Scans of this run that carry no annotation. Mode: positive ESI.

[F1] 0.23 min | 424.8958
{"ms2": [[381.0291, 999], [232.8994, 366], [288.9239, 280], [220.9330, 230], [174.9385, 225], [226.9537, 223], [382.0284, 200], [96.9208, 166], [134.0201, 157], [296.8671, 148], [98.9207, 143], [82.9460, 121], [200.0385, 121], [199.9853, 116]]}

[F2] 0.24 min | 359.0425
{"ms2": [[359.0432, 999], [269.0471, 233], [301.0377, 85], [315.0551, 85], [257.0455, 73], [204.0234, 46], [199.9903, 36], [255.0398, 35], [341.0239, 31], [302.0414, 28], [96.9220, 27], [80.9501, 26], [226.0040, 26], [243.0345, 26]]}

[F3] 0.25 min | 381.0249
{"ms2": [[203.0516, 999], [381.0250, 588], [80.9448, 158], [164.9300, 97], [199.9927, 75], [353.0239, 73], [82.9427, 62], [196.8584, 58], [246.8667, 51], [278.8475, 50], [206.8909, 48], [337.0295, 48], [203.0007, 47], [207.0100, 47]]}

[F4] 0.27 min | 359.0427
{"ms2": [[359.0438, 999], [269.0475, 186], [199.9916, 54], [301.0444, 51], [132.0032, 31], [178.0110, 21], [134.0179, 20], [204.0195, 20], [255.0335, 19], [270.0545, 16], [313.0350, 15], [203.0767, 15], [161.0387, 15], [316.1337, 15]]}

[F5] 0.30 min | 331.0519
{"ms2": [[331.0528, 999], [305.0666, 150], [287.0531, 134], [269.0469, 128], [243.0648, 107], [225.0501, 77], [211.0664, 52], [211.9942, 47], [199.0703, 42], [261.0778, 39], [207.0427, 38], [201.1444, 31], [201.0534, 28], [226.9552, 28]]}

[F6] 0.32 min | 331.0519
{"ms2": [[331.0538, 999], [287.0574, 303], [305.0639, 136], [243.0654, 91], [269.0415, 60], [225.0563, 56], [261.0764, 45], [251.0309, 37], [207.0438, 34], [262.0891, 33], [244.0477, 32], [151.0199, 31], [288.0556, 28], [174.0455, 28]]}

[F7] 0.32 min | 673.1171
{"ms2": [[673.1125, 999], [315.0793, 888], [337.0618, 619], [381.0271, 314], [316.0811, 71], [338.0665, 61], [359.0492, 57], [382.0313, 47], [671.0790, 46], [317.0777, 41], [233.0572, 40], [160.0601, 37], [277.0148, 37], [540.0757, 34]]}

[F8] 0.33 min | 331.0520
{"ms2": [[331.0515, 999], [287.0537, 218], [305.0659, 120], [261.0752, 84], [243.0634, 83], [269.0421, 42], [225.0513, 41], [195.0437, 37], [125.1080, 32], [198.0170, 29], [251.0352, 28], [136.0262, 27], [226.0615, 27], [159.0771, 26]]}

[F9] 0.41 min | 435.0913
{"ms2": [[331.0447, 999], [287.0551, 297], [349.0519, 284], [305.0621, 134], [225.0505, 86], [140.0736, 72], [337.0614, 63], [350.0502, 63], [269.0576, 56], [267.0251, 53], [372.0768, 53], [243.0567, 52], [157.0648, 50], [332.0611, 50]]}

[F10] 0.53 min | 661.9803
{"ms2": [[315.0799, 999], [659.9897, 376], [622.0203, 220], [368.9978, 156], [308.7597, 110], [538.0865, 110], [392.0350, 107], [331.0577, 100], [405.8979, 93], [548.4786, 93], [337.0517, 90], [527.9489, 90], [316.0825, 87], [644.8908, 87]]}

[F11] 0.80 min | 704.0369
{"ms2": [[644.0131, 999], [645.0235, 203], [622.8663, 127], [452.8442, 122], [682.8915, 101], [564.2626, 99], [341.9660, 89], [540.7138, 86], [643.8884, 84], [582.9186, 79], [315.0721, 71], [393.9754, 71], [657.9135, 58], [603.9385, 56]]}

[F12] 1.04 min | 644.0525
{"ms2": [[467.9276, 999], [448.8718, 894], [641.4835, 841], [540.9698, 762], [558.7892, 710], [414.8310, 684], [584.9600, 684], [480.8045, 631], [353.0221, 605], [462.8516, 605], [574.7099, 605], [388.9464, 500], [482.9010, 473], [125.0551, 421]]}

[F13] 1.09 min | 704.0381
{"ms2": [[644.0101, 999], [645.0098, 359], [587.2560, 77], [643.9081, 70], [644.3752, 58], [618.8809, 53], [476.9692, 52], [522.7639, 52], [565.8923, 52], [617.9272, 52], [522.8303, 50], [648.4318, 50], [226.9507, 46], [412.7100, 43]]}

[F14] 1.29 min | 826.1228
{"ms2": [[622.0268, 999], [623.0260, 201], [188.0715, 186], [205.0968, 152], [203.0612, 150], [644.0090, 72], [788.9844, 58], [455.9806, 56], [228.0790, 55], [474.8719, 55], [745.6779, 52], [206.1041, 49], [719.0576, 49], [356.9386, 41]]}

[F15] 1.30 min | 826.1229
{"ms2": [[622.0308, 999], [188.0675, 240], [205.0960, 200], [623.0409, 148], [644.0254, 139], [620.7905, 69], [648.8231, 63], [203.0456, 61], [82.9441, 56], [540.0136, 56], [492.7772, 55], [530.9007, 53], [365.8670, 52], [665.0153, 52]]}

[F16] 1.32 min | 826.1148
{"ms2": [[622.0317, 999], [205.0983, 313], [623.0378, 185], [189.0744, 97], [477.9862, 84], [188.0711, 82], [540.0004, 67], [722.4418, 66], [707.1477, 60], [118.0652, 55], [146.0621, 55], [288.9382, 51], [615.4083, 51], [249.0620, 49]]}

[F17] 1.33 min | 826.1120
{"ms2": [[622.0266, 999], [188.0708, 257], [205.0958, 160], [249.0579, 103], [623.0328, 85], [477.9845, 40], [765.8524, 40], [189.0718, 37], [659.9695, 37], [335.9266, 36], [438.9839, 34], [518.7991, 33], [706.9847, 33], [622.1464, 32]]}

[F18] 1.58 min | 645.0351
{"ms2": [[440.8610, 999], [496.8858, 848], [358.8214, 727], [444.8049, 696], [596.8149, 696], [490.9068, 605]]}

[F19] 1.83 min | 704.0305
{"ms2": [[644.0098, 999], [645.0106, 163], [643.9418, 109], [685.9612, 62], [534.7438, 61], [643.1996, 55], [226.9470, 50], [419.1593, 45], [646.0369, 45], [648.8779, 45], [482.9326, 38], [526.9394, 38], [622.7695, 38], [393.0481, 36]]}

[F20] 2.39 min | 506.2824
{"ms2": [[506.2790, 999], [159.0937, 242], [147.0774, 231], [129.1019, 200], [288.2034, 146], [175.1228, 136], [488.3224, 128], [501.7978, 128], [502.0290, 113], [495.5369, 102], [277.1432, 98], [84.0829, 95], [459.9198, 92], [401.2827, 91]]}

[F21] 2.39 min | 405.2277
{"ms2": [[288.2019, 999], [86.0953, 802], [289.2047, 428], [159.0906, 422], [175.1204, 326], [401.2865, 298], [271.1795, 214], [156.1110, 194], [173.1252, 183], [285.1568, 183], [130.0603, 172], [155.1237, 155], [328.6614, 152], [156.0726, 146]]}

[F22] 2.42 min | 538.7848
{"ms2": [[538.7878, 999], [159.0978, 140], [220.1482, 114], [402.7215, 109], [356.0639, 106], [521.3945, 106], [378.1832, 96], [535.9528, 91], [172.8934, 83], [248.8604, 75], [267.1052, 72], [416.7189, 70], [413.1790, 65], [403.2934, 62]]}

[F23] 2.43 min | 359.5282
{"ms2": [[120.0795, 999], [353.8576, 405], [322.1822, 300], [175.1164, 227], [176.1199, 203], [167.0812, 132], [177.1013, 132], [206.9258, 130], [217.1304, 119], [207.1102, 116], [355.1736, 116], [204.0714, 113], [157.1108, 111], [284.1335, 103]]}

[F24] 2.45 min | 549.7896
{"ms2": [[549.7900, 999], [110.0706, 269], [159.0923, 129], [296.1501, 93], [324.1467, 79], [175.1153, 59], [270.1077, 48], [195.0883, 43], [541.2811, 41], [265.8618, 37], [306.1147, 29], [316.1303, 26], [506.0229, 26], [453.1797, 26]]}

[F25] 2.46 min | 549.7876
{"ms2": [[549.7883, 999], [296.1504, 118], [110.0705, 106], [324.1452, 99], [111.0710, 36], [159.0915, 35], [138.0677, 33], [175.1166, 32], [401.2960, 29], [196.0918, 26], [308.9814, 26], [158.0910, 26], [488.3185, 24], [170.0542, 22]]}

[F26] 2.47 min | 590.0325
{"ms2": [[240.1331, 999], [586.2833, 733], [585.5329, 664], [586.0278, 647], [337.1546, 643], [581.5171, 587], [585.7811, 575], [214.1193, 480], [268.1256, 437], [120.0803, 386], [497.2115, 377], [230.0738, 373], [523.5045, 364], [354.1754, 339]]}

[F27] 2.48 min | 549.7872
{"ms2": [[549.7858, 999], [110.0704, 173], [296.1541, 153], [324.1441, 145], [159.0882, 101], [472.7368, 101], [325.1447, 84], [488.3227, 78], [138.0587, 73], [251.1275, 61], [314.6903, 50], [500.7778, 42], [160.0952, 40], [476.7613, 39]]}

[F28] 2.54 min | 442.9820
{"ms2": [[232.9843, 999], [229.1193, 372], [201.1233, 266], [388.1987, 149], [367.1754, 125], [137.0585, 121], [183.1120, 112], [187.0126, 87], [328.1885, 71], [365.0202, 71], [416.1906, 71], [249.1461, 69], [294.9795, 69], [423.1254, 69]]}

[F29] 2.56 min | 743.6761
{"ms2": [[743.6743, 999], [738.0037, 196], [680.3499, 145], [680.8506, 121], [737.6797, 120], [497.2006, 78], [738.3449, 74], [681.3522, 73], [337.1472, 70], [268.1255, 67], [504.7747, 65], [382.1743, 63], [240.1299, 60], [738.6734, 47]]}

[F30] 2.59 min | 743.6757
{"ms2": [[743.6752, 999], [655.3004, 141], [738.5573, 132], [636.1080, 122], [461.7529, 119], [232.9895, 115], [740.2523, 107], [704.9788, 105], [644.2898, 102], [705.0141, 102], [726.6577, 102], [738.6764, 102], [558.0243, 100], [578.3002, 100]]}

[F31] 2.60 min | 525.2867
{"ms2": [[525.2870, 999], [484.7505, 125], [279.0921, 119], [272.0634, 113], [440.1928, 110], [466.0954, 92], [467.7479, 92], [479.1918, 86], [140.0655, 74], [356.0174, 74], [232.9851, 65], [327.1537, 65], [484.8923, 59], [357.0086, 56]]}

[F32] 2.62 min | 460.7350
{"ms2": [[263.1393, 999], [460.7288, 322], [378.6983, 166], [264.1390, 160], [355.6931, 124], [343.1095, 105], [452.2336, 105], [190.0873, 85], [360.8405, 85], [451.7322, 83], [178.0541, 77], [229.1012, 69], [338.9377, 69], [355.0011, 67]]}

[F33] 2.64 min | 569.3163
{"ms2": [[569.3174, 999], [175.1222, 124], [474.5456, 106], [454.9037, 104], [232.9993, 98], [405.9135, 88], [239.0181, 85], [284.9712, 85], [510.9312, 85], [90.9749, 80], [280.2292, 78], [136.0745, 75], [200.9539, 75], [431.1751, 72]]}

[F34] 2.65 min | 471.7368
{"ms2": [[86.0975, 999], [132.1016, 688], [306.1200, 187], [324.1445, 177], [87.0969, 137], [405.1982, 132], [453.1860, 132], [397.1155, 122], [133.1065, 117], [383.1768, 115], [389.1576, 96], [397.1898, 96], [341.1516, 93], [406.2017, 93]]}

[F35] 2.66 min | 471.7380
{"ms2": [[86.0956, 999], [132.1009, 743], [296.1494, 171], [245.1893, 145], [397.1862, 93], [324.1459, 57], [341.1511, 50], [406.6972, 49], [383.2024, 49], [397.6916, 47], [279.1197, 42], [435.1758, 42], [350.1446, 39], [173.1267, 37]]}

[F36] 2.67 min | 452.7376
{"ms2": [[263.1371, 999], [264.1437, 404], [452.7433, 380], [443.7293, 189], [408.2364, 162], [370.1974, 159], [139.0879, 149], [167.1095, 146], [157.0989, 130], [313.1544, 128], [370.6949, 125], [347.6959, 120], [318.8708, 114], [112.0813, 106]]}

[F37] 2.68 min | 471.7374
{"ms2": [[132.1010, 999], [86.0948, 893], [296.1476, 397], [453.1880, 394], [324.1466, 308], [245.1900, 304], [397.1888, 271], [383.1803, 235], [110.0566, 208], [323.0523, 202], [296.1752, 172], [383.6903, 172], [306.1202, 155], [240.0961, 149]]}

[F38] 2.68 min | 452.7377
{"ms2": [[263.1357, 999], [452.7345, 299], [350.1665, 291], [120.0790, 157], [380.2394, 157], [361.1836, 127], [370.7031, 105], [298.8531, 88], [435.3105, 86], [198.1330, 78], [209.1727, 78], [264.1457, 78], [277.1671, 78], [321.6720, 78]]}

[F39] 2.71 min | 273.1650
{"ms2": [[273.1656, 999], [239.0934, 149], [179.0719, 100], [266.8715, 67], [271.0310, 66], [201.0008, 59], [174.9021, 57], [121.1003, 54], [250.9418, 48], [271.1238, 48], [199.2327, 38]]}

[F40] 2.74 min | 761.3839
{"ms2": [[434.2050, 999], [435.2120, 350], [761.3797, 157], [230.1193, 152], [201.1197, 139], [706.9366, 107], [270.1076, 102], [641.8146, 95], [537.9135, 93], [452.9354, 84], [598.3164, 84], [710.3665, 84], [266.9388, 82], [605.3689, 82]]}

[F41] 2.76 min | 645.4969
{"ms2": [[189.1047, 999], [312.1524, 917], [493.9659, 917], [463.0849, 897], [440.2744, 856], [129.1056, 836], [642.8649, 693], [455.1327, 632], [372.9824, 611], [565.9952, 591], [274.9359, 571], [464.8671, 571], [467.9541, 571], [455.9310, 550]]}

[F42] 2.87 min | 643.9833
{"ms2": [[394.0709, 999], [457.8990, 977], [261.1202, 910], [556.4150, 866], [400.1983, 777], [356.8956, 755], [135.0034, 710], [298.8810, 666], [640.9886, 666], [472.0983, 644], [393.9427, 599], [459.9996, 599], [462.9304, 599], [540.0071, 599]]}

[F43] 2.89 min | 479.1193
{"ms2": [[303.0880, 999], [304.0908, 233], [177.0573, 202], [217.0950, 150], [184.0275, 138], [347.1256, 127], [402.1071, 107], [80.9466, 92], [418.1710, 89], [309.8990, 83], [286.1726, 81], [436.9854, 81], [316.8265, 75], [360.1205, 72]]}

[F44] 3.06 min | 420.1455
{"ms2": [[299.1390, 999], [300.1416, 474], [298.8875, 101], [299.1936, 94], [299.0880, 90], [343.2708, 75], [240.1279, 72], [202.9631, 70], [182.0886, 68], [221.1388, 66], [253.1021, 64], [309.1123, 61], [321.0757, 59], [360.2110, 59]]}

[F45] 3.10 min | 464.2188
{"ms2": [[464.2194, 999], [297.1247, 221], [288.1505, 123], [288.2589, 112], [289.1677, 104], [368.1099, 97], [321.9813, 90], [253.1907, 88], [296.0948, 88], [177.1120, 85], [281.0804, 83], [301.1004, 81], [393.1965, 78], [350.8884, 76]]}

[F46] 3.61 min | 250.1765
{"ms2": [[250.1757, 999], [183.0174, 95], [164.9828, 92], [173.1547, 90], [213.9392, 56]]}

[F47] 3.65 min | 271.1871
{"ms2": [[271.1880, 999], [195.1405, 64], [106.0879, 59], [223.1721, 57], [121.0968, 55], [200.9848, 45], [184.0087, 43], [256.2676, 40], [255.0230, 28]]}

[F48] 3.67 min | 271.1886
{"ms2": [[271.1888, 999], [256.2654, 189], [195.1403, 181], [201.0545, 148], [251.1979, 140], [252.2068, 140], [145.0972, 136], [219.9707, 132], [131.0849, 74]]}

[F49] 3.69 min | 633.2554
{"ms2": [[633.2578, 999], [299.1424, 200], [317.1270, 137], [326.1313, 114], [301.1469, 111], [327.1296, 105], [380.1879, 90], [273.2638, 84], [411.1502, 84], [429.1689, 84], [381.0857, 82], [508.5281, 75], [571.5273, 72], [591.7487, 70]]}

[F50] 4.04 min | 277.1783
{"ms2": [[277.1811, 999], [236.1989, 126], [81.0671, 107], [230.9568, 107], [166.0189, 104], [105.0668, 95], [190.9724, 95], [135.0783, 85], [124.8810, 82], [168.9907, 76], [234.8899, 69], [196.9740, 63], [256.9493, 57], [215.9262, 54]]}

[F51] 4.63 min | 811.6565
{"ms2": [[184.0731, 999], [809.5782, 62], [807.5965, 49], [598.2136, 33], [716.5289, 30], [764.0027, 28], [175.9621, 28], [502.1367, 28], [533.7120, 28], [656.1035, 28], [708.1367, 28], [349.2386, 27], [610.6107, 27], [509.5088, 26]]}

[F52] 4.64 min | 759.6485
{"ms2": [[184.0730, 999], [759.6447, 129], [185.0769, 100], [120.0599, 37], [375.2632, 36], [757.5627, 35], [389.9737, 34], [572.0293, 34], [186.0742, 28], [756.5742, 28], [568.8554, 26], [629.2993, 25], [331.8009, 24], [437.7100, 24]]}

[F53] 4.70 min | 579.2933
{"ms2": [[301.1407, 999], [302.1395, 227], [301.1113, 186], [299.1356, 91], [269.1345, 77], [444.4311, 65], [299.0468, 62], [400.9982, 60], [424.2976, 59], [347.2571, 54], [559.0079, 52], [318.9937, 51], [530.6375, 51], [530.6673, 51]]}

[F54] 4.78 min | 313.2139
{"ms2": [[313.2134, 999], [311.2938, 93], [233.9807, 88], [311.2564, 71], [269.1048, 64], [203.9877, 62], [159.0087, 59], [242.1240, 59], [244.0038, 57], [291.1483, 57], [78.9857, 52], [284.9886, 52], [298.1138, 52]]}

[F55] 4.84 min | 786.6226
{"ms2": [[184.0721, 999], [185.0735, 47], [124.9974, 32], [783.5708, 28]]}

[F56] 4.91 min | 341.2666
{"ms2": [[341.2682, 999], [173.1357, 80], [298.2619, 64], [133.0654, 62], [202.9848, 62], [227.1764, 55], [297.2963, 54], [321.2146, 54], [339.2894, 46], [298.2889, 44], [137.1305, 42], [245.2274, 41], [270.3191, 41], [339.1795, 41]]}

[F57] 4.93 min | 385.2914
{"ms2": [[385.2936, 999], [250.2606, 122], [370.2334, 95], [338.3441, 92], [341.9823, 90], [181.0852, 82], [217.1941, 80], [361.8046, 70], [111.1171, 67], [383.2787, 67], [342.1269, 60], [189.0050, 57], [298.8132, 55], [347.2972, 55]]}

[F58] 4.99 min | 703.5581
{"ms2": [[184.0747, 999], [185.0739, 325], [537.6779, 119], [701.3842, 116], [527.7377, 113], [520.1634, 107], [541.3096, 107], [326.9907, 99], [585.1804, 87], [337.2718, 84], [528.6268, 84], [618.2251, 84], [317.1299, 78], [404.2814, 78]]}

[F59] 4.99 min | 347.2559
{"ms2": [[347.2587, 999], [287.0988, 106], [262.0186, 94], [303.0194, 87], [100.9585, 82], [302.0318, 80], [308.8871, 80], [345.2779, 65], [184.8844, 60], [173.8258, 46], [162.1337, 44]]}

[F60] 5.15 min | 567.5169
{"ms2": [[567.5252, 999], [565.5601, 467], [327.3376, 299], [550.5029, 263], [282.2833, 247], [310.3124, 209], [300.3071, 167], [549.5045, 162], [565.3113, 151], [419.3157, 137], [184.0753, 115], [330.1746, 115], [339.9358, 107], [418.7558, 104]]}

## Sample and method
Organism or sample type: Homo sapiens
Mass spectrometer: maXis
Study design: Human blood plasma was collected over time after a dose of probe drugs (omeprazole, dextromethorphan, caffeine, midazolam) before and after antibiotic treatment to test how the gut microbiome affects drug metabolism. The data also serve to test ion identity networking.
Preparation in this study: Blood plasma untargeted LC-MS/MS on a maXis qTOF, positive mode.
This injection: material: blood plasma; method: LC-MS/MS positive mode maXis; treatment: probe drugs (omeprazole, dextromethorphan, caffeine, midazolam); clinical group: after antibiotics; time: 480 min after dosing
Title: INN - Drug Metabolism Blood
Keywords: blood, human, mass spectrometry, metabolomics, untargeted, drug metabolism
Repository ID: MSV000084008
